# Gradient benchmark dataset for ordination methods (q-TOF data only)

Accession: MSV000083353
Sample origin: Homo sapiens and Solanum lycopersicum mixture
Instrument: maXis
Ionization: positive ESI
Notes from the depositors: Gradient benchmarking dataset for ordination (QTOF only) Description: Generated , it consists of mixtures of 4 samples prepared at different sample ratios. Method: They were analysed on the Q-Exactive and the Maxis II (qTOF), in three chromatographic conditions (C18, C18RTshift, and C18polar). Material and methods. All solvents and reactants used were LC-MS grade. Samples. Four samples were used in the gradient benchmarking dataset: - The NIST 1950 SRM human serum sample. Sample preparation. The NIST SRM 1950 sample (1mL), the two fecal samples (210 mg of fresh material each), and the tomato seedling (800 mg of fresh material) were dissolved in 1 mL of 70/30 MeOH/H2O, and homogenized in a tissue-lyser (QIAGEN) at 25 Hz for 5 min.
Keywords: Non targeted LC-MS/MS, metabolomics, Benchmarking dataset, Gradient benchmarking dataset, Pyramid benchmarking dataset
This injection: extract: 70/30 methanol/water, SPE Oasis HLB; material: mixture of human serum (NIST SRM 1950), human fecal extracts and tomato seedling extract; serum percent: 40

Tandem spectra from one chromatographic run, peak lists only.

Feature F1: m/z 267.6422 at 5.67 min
{"MZ": [184.0731, 104.1054, 190.9616, 172.9512, 216.9787, 136.9291, 124.9975, 162.9467, 198.9676, 154.9404, 180.9565, 86.0943, 112.9912, 149.0104, 210.9640, 130.9986, 118.9205, 228.9782],
 "I": [100, 62, 60, 53, 47, 40, 35, 27, 24, 23, 20, 19, 16, 16, 13, 11, 11, 11]}

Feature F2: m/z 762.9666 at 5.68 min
{"MZ": [104.1056, 459.2476, 478.3289, 184.0741, 496.3382, 518.3263, 460.2518, 313.2735, 497.3459, 519.3273],
 "I": [100, 31, 21, 18, 16, 15, 6, 6, 6, 4]}

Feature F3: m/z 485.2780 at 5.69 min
{"MZ": [313.2730, 314.2758, 155.0075, 98.9831, 173.0218],
 "I": [100, 21, 10, 8, 5]}

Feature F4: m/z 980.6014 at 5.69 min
{"MZ": [518.3218, 496.3392, 459.2483, 104.1054, 184.0726, 497.3434, 519.3215, 478.3318, 460.2508, 498.3427],
 "I": [100, 91, 39, 35, 32, 25, 17, 9, 7, 4]}

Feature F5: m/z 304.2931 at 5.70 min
{"MZ": [212.2367, 91.0522, 213.2404, 172.9504, 92.0544, 190.9597, 109.1026, 145.0968, 119.0851, 157.0987, 184.0706, 246.9996],
 "I": [100, 32, 27, 14, 11, 9, 6, 6, 5, 4, 4, 4]}

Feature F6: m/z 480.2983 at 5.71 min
{"MZ": [339.2881, 165.0898, 340.2901, 135.1168, 205.1210, 184.0713, 265.2539, 137.1340, 166.0995, 95.0844, 308.2919, 313.2693, 137.0977, 119.0827, 177.1656, 151.1486, 113.0600, 149.1321],
 "I": [100, 48, 32, 19, 12, 10, 8, 7, 7, 6, 6, 6, 6, 5, 5, 5, 5, 5]}

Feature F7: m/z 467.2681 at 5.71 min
{"MZ": [149.0953, 189.1259, 313.2745, 150.0993, 190.1280, 155.0100, 203.1458, 98.9827, 175.1106, 145.1019, 174.0991, 149.0656, 151.0688, 161.0928, 95.0827, 163.1084, 411.3784, 412.3636],
 "I": [100, 80, 27, 23, 18, 15, 14, 8, 7, 7, 6, 6, 5, 5, 5, 5, 5, 4]}

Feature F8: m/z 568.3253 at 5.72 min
{"MZ": [509.2617, 184.0713, 510.2700, 146.9794, 104.1046, 363.2834, 449.2057, 511.2914, 165.0944, 185.0733, 257.1674, 363.2226, 251.1204, 335.2567, 467.2001, 86.0961, 568.3305, 251.1504],
 "I": [100, 94, 44, 25, 24, 16, 11, 8, 8, 7, 7, 7, 6, 6, 6, 5, 5, 5]}

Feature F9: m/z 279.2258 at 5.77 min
{"MZ": [95.0835, 109.0991, 81.0686, 91.0528, 145.1024, 131.0856, 93.0669, 147.1148, 121.1011, 107.0818, 79.0519, 105.0683, 184.0739, 124.9985, 149.1299, 135.1136, 228.9758, 154.9387],
 "I": [100, 40, 28, 26, 26, 25, 23, 16, 15, 15, 15, 14, 14, 13, 9, 9, 9, 9]}

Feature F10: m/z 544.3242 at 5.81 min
{"MZ": [184.0730, 104.1050, 146.9812, 339.2873, 485.2630, 340.2914],
 "I": [100, 16, 15, 15, 7, 5]}

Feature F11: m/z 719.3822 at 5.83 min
{"MZ": [491.2619, 469.2011, 492.2618, 307.2250, 97.0248, 184.0706, 491.1954, 93.0701, 622.0338, 497.2289, 109.0985, 285.1006, 343.2195, 387.2211, 349.1225, 517.3498, 319.1549, 469.2813],
 "I": [100, 39, 33, 16, 13, 10, 10, 9, 9, 9, 9, 9, 8, 7, 7, 7, 7, 7]}

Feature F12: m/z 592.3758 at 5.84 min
{"MZ": [217.1292, 199.1188, 182.0910, 320.1381, 200.1036, 218.1346, 112.0808, 154.0981, 157.0949, 158.0787, 183.0924, 286.1464, 95.0609, 240.0994, 107.0822, 115.0851, 237.1150, 466.2373],
 "I": [100, 27, 21, 17, 13, 11, 8, 8, 6, 6, 6, 6, 6, 5, 4, 4, 4, 4]}

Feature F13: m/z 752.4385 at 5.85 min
{"MZ": [308.0902, 179.0472, 165.0900, 233.0588, 162.0224, 309.0941, 427.3568, 310.0920, 291.0686],
 "I": [100, 56, 36, 19, 18, 14, 7, 5, 5]}

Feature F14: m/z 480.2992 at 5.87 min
{"MZ": [339.2881, 165.0898, 308.2944, 340.2919, 166.0937, 95.0835, 98.9812, 155.0069, 135.1129, 109.1009, 164.0843],
 "I": [100, 79, 23, 23, 13, 8, 5, 4, 4, 4, 4]}

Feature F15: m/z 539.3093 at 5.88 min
{"MZ": [184.0725, 162.1098, 104.1004, 353.1956, 259.0696, 537.3061, 407.2024, 86.0981, 198.9744, 406.2904, 451.3569, 123.0618, 536.3959, 466.2734],
 "I": [100, 31, 29, 17, 15, 14, 14, 13, 13, 13, 13, 13, 13, 13]}

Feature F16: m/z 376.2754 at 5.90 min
{"MZ": [123.0425, 303.1932, 149.0581, 163.0732, 95.0849, 124.0463, 133.0657, 145.0621, 285.1751, 107.0451],
 "I": [100, 12, 10, 10, 8, 7, 5, 4, 4, 4]}

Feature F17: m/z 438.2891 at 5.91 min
{"MZ": [266.2839, 267.2879, 284.2929, 155.0114, 285.2953, 215.1769, 339.2185, 158.0931, 364.2611],
 "I": [100, 19, 15, 6, 6, 5, 4, 4, 4]}

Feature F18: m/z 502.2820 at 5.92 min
{"MZ": [459.2469, 339.2856, 499.3713, 195.0018, 441.2354, 500.3427, 337.2683, 460.2471, 340.2920, 176.9923, 338.2752, 165.0891, 120.9622, 379.2846, 415.3180, 184.0736, 499.2999, 461.2502],
 "I": [100, 54, 32, 31, 21, 19, 16, 12, 10, 9, 9, 8, 8, 8, 7, 7, 7, 6]}

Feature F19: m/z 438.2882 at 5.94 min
{"MZ": [266.2836, 284.2947, 267.2875, 364.2611, 285.3000],
 "I": [100, 21, 13, 6, 5]}

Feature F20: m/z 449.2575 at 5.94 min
{"MZ": [337.2722, 112.9975, 338.2769, 169.0240, 189.1270, 119.0860, 147.1120, 133.1005, 109.0968, 187.0348, 149.0976, 196.0591, 121.0993, 175.1479, 167.1457, 177.0932, 107.0805, 137.1248],
 "I": [100, 39, 23, 22, 19, 11, 11, 10, 10, 9, 8, 8, 8, 7, 6, 6, 5, 5]}

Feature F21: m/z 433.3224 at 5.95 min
{"MZ": [289.2149, 283.2413, 189.1631, 161.1309, 301.2495, 273.2162, 107.0847, 255.2064, 271.2030, 187.1453, 290.2220, 113.0030, 175.1471, 159.1139, 147.1167, 105.0666, 149.1322, 272.2067],
 "I": [100, 51, 39, 34, 22, 19, 19, 18, 17, 16, 15, 14, 13, 13, 12, 12, 12, 12]}

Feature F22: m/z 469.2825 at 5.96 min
{"MZ": [155.0101, 98.9831, 337.2759, 196.0602, 189.1259, 121.0998, 156.0158, 134.9793],
 "I": [100, 39, 13, 7, 5, 5, 4, 4]}

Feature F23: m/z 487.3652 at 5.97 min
{"MZ": [242.9957, 204.9755, 186.9688, 337.2090, 401.1721, 184.0733, 484.3576, 473.1908, 228.9775, 251.0281, 276.9597, 125.0965, 281.2083, 107.9522],
 "I": [100, 68, 55, 52, 47, 44, 39, 28, 27, 26, 23, 23, 22, 22]}

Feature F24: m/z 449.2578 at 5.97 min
{"MZ": [337.2707, 112.9981, 169.0251, 149.0946, 95.0841, 263.2357, 189.1279, 184.0723, 123.1161, 338.2741, 178.0502, 161.1331, 133.1003, 190.1307, 196.0607, 147.1164, 107.0839, 189.0879],
 "I": [100, 46, 28, 24, 21, 19, 18, 17, 16, 15, 14, 13, 10, 9, 9, 9, 9, 8]}

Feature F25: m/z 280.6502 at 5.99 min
{"MZ": [184.0714, 216.9771, 104.1046, 130.9997, 198.9660, 112.9901, 190.9625, 162.9460, 124.9994, 136.9296, 228.9778, 172.9545, 86.0944, 154.9401, 180.9542, 210.9683, 118.9199, 244.0230],
 "I": [100, 63, 41, 25, 22, 22, 21, 20, 18, 17, 15, 14, 11, 11, 11, 10, 9, 8]}

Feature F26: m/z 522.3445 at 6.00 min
{"MZ": [184.0725, 104.1054, 124.9983, 185.0758],
 "I": [100, 16, 6, 5]}

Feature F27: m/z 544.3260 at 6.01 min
{"MZ": [485.2638, 104.1054, 486.2656, 339.2889, 146.9802, 184.0732, 340.2903],
 "I": [100, 28, 25, 17, 17, 7, 5]}

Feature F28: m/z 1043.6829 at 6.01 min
{"MZ": [522.3550, 523.3582, 184.0723, 104.1053, 504.3440, 524.3636],
 "I": [100, 27, 22, 11, 6, 4]}

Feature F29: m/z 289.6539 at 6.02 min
{"MZ": [256.0027, 214.9401, 184.0730, 124.9996, 196.9273, 231.9257, 272.9946, 104.1057, 258.0022, 188.9234, 240.1006, 274.0154, 237.9936, 232.9514, 252.9545, 181.0270, 170.9109, 180.9090],
 "I": [100, 67, 57, 37, 34, 27, 22, 20, 19, 19, 18, 18, 18, 17, 12, 11, 10, 9]}

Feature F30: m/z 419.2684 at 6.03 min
{"MZ": [317.2439, 184.0718, 359.2605, 240.1031, 341.2433, 147.1144, 137.0566, 121.0982, 161.1301, 169.0491, 283.2343, 159.1154, 296.0540, 104.1075, 339.2289, 171.1221, 178.0936, 291.1634],
 "I": [100, 85, 71, 46, 43, 35, 33, 28, 28, 26, 26, 24, 22, 22, 22, 21, 21, 19]}
